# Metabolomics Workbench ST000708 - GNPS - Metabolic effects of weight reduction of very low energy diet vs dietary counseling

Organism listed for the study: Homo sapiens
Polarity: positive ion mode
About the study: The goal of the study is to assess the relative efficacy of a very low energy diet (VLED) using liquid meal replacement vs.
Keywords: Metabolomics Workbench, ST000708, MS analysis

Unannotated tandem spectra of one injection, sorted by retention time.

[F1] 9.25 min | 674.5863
359.345|155 / 639.620|1000 / 657.630|26

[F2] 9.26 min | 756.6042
184.071|11 / 337.239|193 / 360.349|14 / 369.353|10 / 397.294|16 / 416.314|12 / 636.534|16 / 636.572|7 / 696.582|354 / 754.180|9 / 756.603|1000

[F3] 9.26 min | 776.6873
88.113|218 / 184.074|14 / 360.349|43 / 505.414|17 / 575.502|12 / 577.514|23 / 640.622|101 / 640.663|13 / 658.637|16 / 675.637|16 / 675.676|24 / 759.656|23 / 759.718|18 / 776.682|1000

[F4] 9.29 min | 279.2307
67.056|70 / 81.071|65 / 95.089|79 / 98.976|1000 / 109.102|59 / 149.023|958 / 158.997|501 / 159.032|589 / 201.046|476 / 205.086|91 / 219.054|203 / 219.088|182 / 261.223|58 / 279.229|668

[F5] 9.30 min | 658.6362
360.350|118 / 640.623|1000 / 658.646|340

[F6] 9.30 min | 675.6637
360.351|160 / 640.626|1000 / 658.638|30 / 675.664|113

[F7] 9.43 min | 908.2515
221.082|19 / 281.052|20 / 341.014|28 / 355.069|50 / 357.068|21 / 429.086|51 / 430.097|26 / 431.090|51 / 597.471|42 / 597.496|28 / 599.504|41 / 891.220|18 / 891.709|31 / 908.254|1000

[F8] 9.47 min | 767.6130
102.129|13 / 184.071|10 / 317.205|10 / 466.397|10 / 468.398|9 / 489.395|14 / 494.413|14 / 550.466|17 / 577.505|11 / 578.509|10 / 599.510|14 / 685.552|238 / 750.623|28 / 767.607|1000

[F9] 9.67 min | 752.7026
453.392|1000 / 465.390|129 / 467.408|292 / 479.410|998 / 481.424|301 / 493.424|681 / 495.441|89 / 507.441|394 / 509.456|140 / 521.453|153 / 535.469|431 / 549.486|211 / 563.501|747 / 577.517|477

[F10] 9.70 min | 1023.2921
59.067|47 / 184.074|24 / 737.451|71 / 822.630|50 / 941.752|54 / 963.477|54 / 1023.307|1000

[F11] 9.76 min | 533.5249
55.019|39 / 143.015|247 / 237.205|50 / 255.230|76 / 263.237|46 / 329.208|123 / 329.240|44 / 330.217|170 / 462.264|324 / 480.280|86 / 516.286|83 / 516.369|59 / 516.416|900 / 533.531|1000

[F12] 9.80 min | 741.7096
439.378|133 / 440.382|251 / 467.409|577 / 468.412|1000 / 495.440|187 / 496.442|393 / 523.469|217 / 524.473|586 / 551.500|158 / 552.505|468 / 580.532|54
